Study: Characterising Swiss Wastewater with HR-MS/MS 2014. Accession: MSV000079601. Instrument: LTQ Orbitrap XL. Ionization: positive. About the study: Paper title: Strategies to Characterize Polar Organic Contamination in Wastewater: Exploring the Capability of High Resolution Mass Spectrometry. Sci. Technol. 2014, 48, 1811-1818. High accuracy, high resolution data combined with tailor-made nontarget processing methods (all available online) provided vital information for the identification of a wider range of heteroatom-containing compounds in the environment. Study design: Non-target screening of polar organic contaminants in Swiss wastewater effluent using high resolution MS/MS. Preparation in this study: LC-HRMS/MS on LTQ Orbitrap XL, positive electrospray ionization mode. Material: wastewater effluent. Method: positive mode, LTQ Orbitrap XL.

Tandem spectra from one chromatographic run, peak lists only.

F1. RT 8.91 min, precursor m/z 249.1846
108.8929:11 110.9737:6 118.9378:5 120.9796:13 122.9555:7 132.9557:15 134.9334:5 136.9469:5 146.9609:16 150.9748:13 164.9312:20 172.9789:12 174.9529:14 187.1398:5 188.9973:34 190.9364:21 193.0114:7 203.0012:27 205.0500:29 206.9819:24 213.0156:8 230.9956:100

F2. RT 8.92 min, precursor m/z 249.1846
85.0643:13 99.0798:15 107.0849:23 111.0798:7 119.0850:14 121.1006:44 123.0800:19 123.1161:14 133.1006:19 135.0801:8 137.0954:12 145.1003:8 147.1163:25 149.1321:9 151.1110:26 157.1005:10 161.0950:13 165.1268:100 175.1112:14 189.1629:12 191.1427:8 249.1847:8

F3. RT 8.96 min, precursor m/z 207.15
118.9406:7 129.0368:5 130.9508:7 131.8622:6 132.9503:41 136.9351:6 145.0589:11 147.0175:18 149.0056:10 150.9868:21 160.9600:32 164.9393:100 171.0304:8 174.8911:9 178.9872:24 188.9361:78 190.0471:6

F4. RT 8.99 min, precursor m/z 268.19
204.9967:9 223.9992:6 226.0545:20 232.1285:6 233.0782:29 236.0382:10 250.0292:62 250.9702:100

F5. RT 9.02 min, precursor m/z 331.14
241.0156:4 252.9997:7 267.0235:13 269.0855:7 271.0873:5 273.0837:6 281.1094:7 285.0269:22 286.9754:16 288.9377:6 295.0403:11 295.9119:12 299.0142:7 303.0910:8 304.0646:4 312.9401:100 313.8340:23 316.2212:6

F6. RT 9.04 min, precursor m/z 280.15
191.8830:14 220.0134:14 233.9750:24 235.0490:4 236.0256:7 238.0259:38 243.9201:7 244.9980:12 248.0331:23 252.0211:7 261.9786:100 262.9561:29 264.9221:5

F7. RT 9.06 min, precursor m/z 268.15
204.9625:73 222.0407:6 226.0119:36 232.0029:7 233.0089:39 235.9913:12 240.0181:6 250.0281:61 250.9189:100

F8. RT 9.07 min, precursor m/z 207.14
71.9790:44 118.9947:9 128.9772:9 130.9226:5 132.8819:32 136.8918:10 142.8421:4 145.0472:9 146.9329:24 148.9915:14 150.9254:26 161.0337:42 164.9359:80 170.7950:7 175.0274:9 178.9807:16 188.9671:100 191.9511:8

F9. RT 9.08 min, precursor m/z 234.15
110.9033:4 146.1044:11 147.9876:20 159.9882:16 174.0127:13 175.0121:10 175.9322:9 177.9745:10 188.0927:18 191.9635:12 197.9593:11 198.9588:19 202.0605:10 206.0661:28 216.0547:58 216.9902:100

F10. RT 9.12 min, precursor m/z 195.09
88.9056:5 106.9422:4 120.8718:4 125.0120:6 133.0337:4 134.9319:30 136.9735:4 137.9164:73 139.0205:10 148.9893:28 151.1172:7 152.9283:9 166.0100:13 166.8734:14 176.9530:100 179.9262:4

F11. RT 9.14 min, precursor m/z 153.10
56.9534:5 59.0456:7 83.0096:8 83.8683:30 93.0252:5 95.0752:36 96.9843:12 106.9060:84 109.0518:36 111.0081:29 120.8891:42 123.1250:8 125.1433:5 135.0485:100

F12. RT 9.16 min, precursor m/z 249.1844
95.0493:6 108.8752:8 111.0142:5 121.0341:9 133.0371:8 135.0391:6 137.0023:5 146.9612:18 150.9445:9 161.0047:7 165.0590:15 173.0091:11 175.0294:19 188.9423:24 190.9550:22 193.0857:10 203.0991:27 205.0120:30 206.9057:15 213.0092:7 221.0345:8 231.0511:100

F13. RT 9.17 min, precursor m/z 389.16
187.0106:7 200.9111:100 288.9878:5 343.0535:6 371.0455:19

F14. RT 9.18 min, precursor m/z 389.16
57.9519:3 73.9365:3 76.8841:3 134.9832:3 155.0491:3 181.8396:3 192.9104:4 201.0458:37 252.0493:3 285.1457:3 313.8245:3 389.1628:100

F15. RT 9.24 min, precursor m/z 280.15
192.0518:6 212.0391:5 216.9471:5 220.0717:11 234.0770:8 235.0301:4 237.9665:100 244.9539:22 247.9869:20 252.0672:6 261.9961:65 262.9636:34 264.9366:5

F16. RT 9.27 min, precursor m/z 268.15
205.0058:100 222.0555:5 224.0566:10 226.0490:7 232.9690:38 235.9460:8 250.1085:51 250.8729:83 252.9640:5

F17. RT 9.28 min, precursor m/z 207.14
71.9549:12 101.0268:5 119.0774:5 129.0808:5 132.9354:13 137.0187:5 145.0285:12 147.0427:27 148.9649:5 151.0254:29 160.9090:27 163.1258:7 164.9105:22 170.9940:4 174.9372:5 179.1478:16 189.0307:100 191.9753:10

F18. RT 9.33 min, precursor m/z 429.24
195.0685:18 206.9777:100 386.3116:5 401.1532:24 411.0754:24

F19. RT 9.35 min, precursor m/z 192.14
104.9155:6 108.0136:7 115.9623:7 118.8613:18 146.9245:6 149.9937:24 155.9968:16 159.9914:14 163.9589:4 173.9790:100 174.9005:42

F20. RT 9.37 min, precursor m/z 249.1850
108.9984:10 111.1079:5 120.9740:14 122.9088:6 132.9187:18 134.9777:6 136.9702:5 146.9614:17 150.9576:21 160.9950:9 164.9769:29 172.9732:11 175.0078:18 187.0403:5 188.9485:37 190.9502:32 192.9796:11 203.0206:23 205.0062:59 206.9561:31 213.1303:9 231.0655:100

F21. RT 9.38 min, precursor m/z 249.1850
85.0643:8 99.0800:51 107.0849:14 119.0854:9 121.1009:18 123.0802:8 123.1163:10 133.1010:18 135.1158:8 137.0962:6 145.1000:8 147.1165:20 151.1114:100 161.0963:8 165.1270:80 175.1111:10 189.1264:8 189.1631:11 191.1432:11 205.1590:18 231.1743:9 249.1856:8

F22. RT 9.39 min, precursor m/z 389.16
187.0364:5 200.8999:100 327.1162:4 343.0670:6 345.0160:5 353.0685:5 371.0978:36 372.1926:4

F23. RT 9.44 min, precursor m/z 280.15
166.9605:5 179.8510:7 196.0959:4 202.9393:11 212.1302:8 217.1553:35 220.0452:14 222.1733:6 224.0876:11 234.1336:17 235.8833:8 236.9478:7 238.0740:47 244.2612:13 245.0811:44 248.0908:67 250.2605:5 251.3036:10 252.0596:11 261.9780:100 263.0562:48 265.1178:14

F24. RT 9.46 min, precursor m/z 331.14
211.1639:5 257.0068:6 267.2378:6 270.9835:10 273.0418:34 285.1312:21 287.0284:9 289.1562:7 295.1171:9 299.0780:9 303.0947:7 313.0223:100 314.1038:18

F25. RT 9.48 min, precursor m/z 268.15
182.0275:6 205.0967:19 224.0569:6 225.9235:5 233.0694:27 235.9319:10 238.9009:7 240.0810:7 249.9942:100 250.9072:60 253.0621:13

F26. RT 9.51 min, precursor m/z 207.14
71.9263:5 88.9583:10 106.9208:5 128.9158:8 131.0058:7 132.8837:21 136.9302:5 145.1015:9 146.9725:28 150.9464:35 160.9356:36 162.1418:4 165.0398:20 171.0247:5 179.0244:35 188.9732:100 191.9282:5

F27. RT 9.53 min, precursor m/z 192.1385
104.8670:4 105.8754:5 107.9105:100 118.8968:18 145.9597:9 147.0319:7 149.9881:5 155.9368:11 159.9375:8 164.0009:5 173.9515:93 175.0611:31

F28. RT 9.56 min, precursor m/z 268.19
204.9985:15 210.0231:6 222.0526:4 223.9511:4 226.0323:5 232.9494:36 236.0579:4 238.9429:6 240.0210:5 250.0419:100 250.9618:92 253.0954:5

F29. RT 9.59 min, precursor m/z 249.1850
119.0488:6 119.0852:16 121.1010:6 131.0852:9 133.1009:28 145.1007:9 147.1165:31 151.1115:6 157.1007:6 161.0958:100 171.1166:7 173.1322:12 175.1115:20 187.1478:9 189.1272:16 189.1635:31 191.1427:23 205.1582:7 207.1376:9 213.1637:8 231.1741:56 249.1850:7

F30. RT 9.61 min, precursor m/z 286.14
158.1270:6 169.9084:100 198.1038:5 200.9725:6 207.1925:4 208.1415:7 216.1404:6 222.0260:18 223.1315:8 226.0773:10 228.1251:8 240.0656:12 242.0630:62 244.1725:7 250.1083:4 251.1262:9 253.9532:13 257.9465:16 267.9734:78 268.8634:14

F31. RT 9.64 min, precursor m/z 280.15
200.9032:72 201.9393:100 211.9691:11 216.8616:26 219.7899:10 234.0907:13 235.9793:7 236.9783:5 238.1761:18 243.9452:13 244.9695:21 248.0591:34 250.9997:6 252.0447:24 262.0490:60 262.9818:35 265.2517:6

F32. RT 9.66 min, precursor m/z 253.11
136.8288:4 171.0639:6 178.8988:5 189.0475:5 192.9754:11 196.9405:21 206.9015:100 208.9679:8 211.0011:8 217.0939:11 220.9759:5 225.0170:10 234.9393:92 235.9789:5

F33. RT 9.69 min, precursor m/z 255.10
142.8171:4 168.9794:4 181.0022:5 194.9764:22 198.8900:5 208.9073:78 212.9551:5 218.9798:8 223.0938:8 226.9977:5 236.9656:100 238.0231:6

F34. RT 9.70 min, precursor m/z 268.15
204.9877:7 222.1104:5 224.0218:8 225.9834:5 233.0074:45 235.9648:4 238.0847:6 250.0569:47 250.9319:100 252.9924:7

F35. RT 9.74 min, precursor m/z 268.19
204.9835:8 221.9502:5 223.9298:5 233.0099:63 235.9483:4 240.0542:6 249.9557:56 250.9096:100 253.0526:4

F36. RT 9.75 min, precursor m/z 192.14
108.0237:25 116.0646:5 118.8968:16 147.1159:5 150.0247:6 155.9451:14 160.0183:7 164.1460:5 173.9698:100 174.8810:15

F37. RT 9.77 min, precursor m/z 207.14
71.9844:7 88.9609:13 106.8879:8 119.0250:12 121.0603:7 122.9200:12 128.9209:11 133.0014:42 135.0947:9 144.9771:20 147.0401:22 151.0083:76 158.9038:73 160.8440:39 165.0835:36 171.0149:13 175.1377:9 176.9188:11 178.9693:71 186.9823:6 188.9167:100 192.1554:12

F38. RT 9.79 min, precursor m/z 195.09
88.9068:6 132.8759:12 134.9878:24 137.9601:100 149.0268:29 152.9602:10 159.0007:9 167.0021:28 177.0443:73

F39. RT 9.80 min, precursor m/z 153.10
56.9590:6 59.0359:5 81.0897:17 82.9015:12 92.9094:15 94.8628:42 96.8554:26 106.9964:39 110.9910:20 120.9943:16 124.9544:36 135.0473:100 135.9764:6

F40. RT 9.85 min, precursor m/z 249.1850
119.0486:6 119.0850:15 131.0851:9 133.1007:27 145.1008:8 147.1163:31 157.1008:5 161.0957:100 171.1164:7 173.1320:13 175.1112:21 177.1269:6 187.1477:9 189.1270:16 189.1633:31 191.1425:28 205.1582:7 207.1375:9 207.1739:5 213.1633:8 231.1738:56 249.1844:7

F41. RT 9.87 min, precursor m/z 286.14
85.9886:9 143.0268:10 156.0899:5 169.9362:99 199.0261:4 200.0489:4 202.0540:4 208.1100:5 221.9746:13 224.0512:4 225.9266:18 228.1424:41 240.1646:15 241.9683:62 244.0789:10 251.1907:6 253.9825:17 258.0787:11 268.0517:100 268.9463:15

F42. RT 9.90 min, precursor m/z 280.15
200.8967:50 201.9055:100 211.9946:5 217.0158:11 220.0271:6 234.0764:9 236.9376:15 244.9852:15 247.9351:27 252.0488:15 262.0430:26 262.8889:37

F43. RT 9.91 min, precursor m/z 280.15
64.0468:29 64.0797:34 113.0585:42 122.0811:41 134.0965:45 170.9335:32 171.1037:38 186.8364:36 202.0501:100 217.1222:50 248.0793:59 269.0550:32

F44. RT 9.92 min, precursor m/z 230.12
85.9594:15 97.8917:5 116.8631:9 144.9931:87 145.9143:10 154.0583:6 173.8615:31 185.1492:7 187.9727:100 212.0107:55 212.9144:17

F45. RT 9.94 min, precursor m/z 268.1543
188.9375:7 232.9646:80 250.0491:24 250.9714:100

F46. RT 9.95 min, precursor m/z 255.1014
194.9955:22 198.9853:7 208.9307:100 211.0564:4 213.0149:5 223.0116:8 227.0668:5 236.9422:67 237.9618:11

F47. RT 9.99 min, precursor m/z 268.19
189.1153:4 232.9386:82 249.9688:29 250.9512:100

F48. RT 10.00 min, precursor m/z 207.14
71.9374:14 88.9117:7 104.8853:6 119.0034:6 123.0129:8 129.0276:11 132.9884:44 135.0486:6 136.8194:14 144.9737:26 147.0353:41 149.0651:10 150.9730:48 158.9216:26 160.9417:44 163.1545:6 164.9512:45 174.9861:8 176.9799:11 179.0264:46 188.9693:100 192.0310:6

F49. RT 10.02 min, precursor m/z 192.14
108.0067:8 115.8687:5 118.8566:14 135.9140:24 156.0441:12 159.9640:12 163.9828:5 173.9762:100 174.9395:8

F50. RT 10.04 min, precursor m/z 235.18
160.9579:6 162.9504:4 174.8653:12 178.9701:100 189.0397:27 192.9340:25 206.9780:8 216.9746:24

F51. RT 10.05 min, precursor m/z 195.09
89.0195:6 94.9942:6 106.9126:8 108.8936:4 119.0620:4 120.9099:10 132.9594:15 135.0082:24 136.9618:4 137.8966:100 139.0220:12 148.9642:49 152.9841:13 162.8291:7 166.9472:20 176.9125:81

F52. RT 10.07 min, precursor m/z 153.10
83.9413:15 94.9775:20 97.1171:12 106.8477:5 110.9495:31 125.1228:7 135.0350:100

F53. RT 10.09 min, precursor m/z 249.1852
107.0852:10 119.0852:24 121.1009:19 133.1009:61 135.0802:9 135.1165:16 147.1165:41 157.1009:10 161.0959:100 161.1322:77 163.1115:12 171.1022:11 171.1172:10 173.1323:15 175.1115:30 187.1479:10 189.1273:16 189.1635:48 191.1427:23 213.1634:13 231.1742:70 249.1850:9

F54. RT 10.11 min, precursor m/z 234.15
146.0284:8 148.0621:16 160.0285:11 173.9479:56 175.0797:7 176.0156:4 177.8835:100 188.0915:9 192.0144:5 202.0459:6 205.9551:20 216.0197:42 216.9596:24

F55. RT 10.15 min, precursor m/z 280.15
171.1026:6 172.1067:18 247.0747:11 248.0780:100

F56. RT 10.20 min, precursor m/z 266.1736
232.9426:54 235.9840:5 239.9487:5 250.0672:69 250.9632:100

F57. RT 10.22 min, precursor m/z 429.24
195.1177:9 206.9404:100 383.1797:6 385.0838:4 393.2427:14 401.2919:25 411.1384:61 412.0756:4 420.1809:15

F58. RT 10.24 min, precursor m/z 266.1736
209.9664:6 233.0391:51 236.1177:10 240.0577:15 249.9774:80 251.0064:100

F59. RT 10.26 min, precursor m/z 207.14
71.8886:11 89.0244:14 111.0492:6 119.0202:19 120.9690:11 122.8298:5 129.0037:8 133.1004:37 135.0530:4 137.0656:11 144.9989:8 146.9942:31 149.1545:16 150.9920:45 160.9652:34 162.0495:8 163.0592:8 165.0077:42 174.9340:24 178.9957:35 188.9297:100 192.0649:16

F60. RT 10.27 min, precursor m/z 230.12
78.9045:6 80.9900:9 83.9874:11 97.9046:21 100.0110:6 116.9557:14 118.9505:31 123.9945:6 130.9974:5 137.8905:58 144.9798:75 157.0295:5 173.8950:100 177.1223:8 183.0378:5 185.0009:72 187.0298:20 187.9689:29 195.0854:21 202.1208:8 212.0766:28 213.0433:23

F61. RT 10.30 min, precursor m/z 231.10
138.8312:5 146.9374:4 161.0001:18 171.0737:6 174.9464:7 184.9045:100 185.9834:4 188.9906:10 202.9527:8 212.9260:22 213.9435:6

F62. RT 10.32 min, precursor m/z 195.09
84.9240:7 95.0560:5 109.0819:5 120.8555:5 124.9956:6 132.8932:6 134.9495:18 135.8999:7 136.8600:7 137.8849:97 138.9849:5 149.0046:40 152.9927:15 159.0130:6 167.0648:12 177.0453:100 180.1745:5

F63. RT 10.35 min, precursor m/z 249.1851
107.0852:7 119.0852:19 121.1008:13 133.1009:58 135.1165:12 145.1008:9 147.1165:32 157.1011:10 161.0959:98 161.1322:100 163.1116:14 171.1171:10 173.1322:11 175.1116:35 175.1482:8 187.1481:9 189.1273:18 189.1635:32 191.1427:12 203.1426:10 213.1635:13 231.1742:72
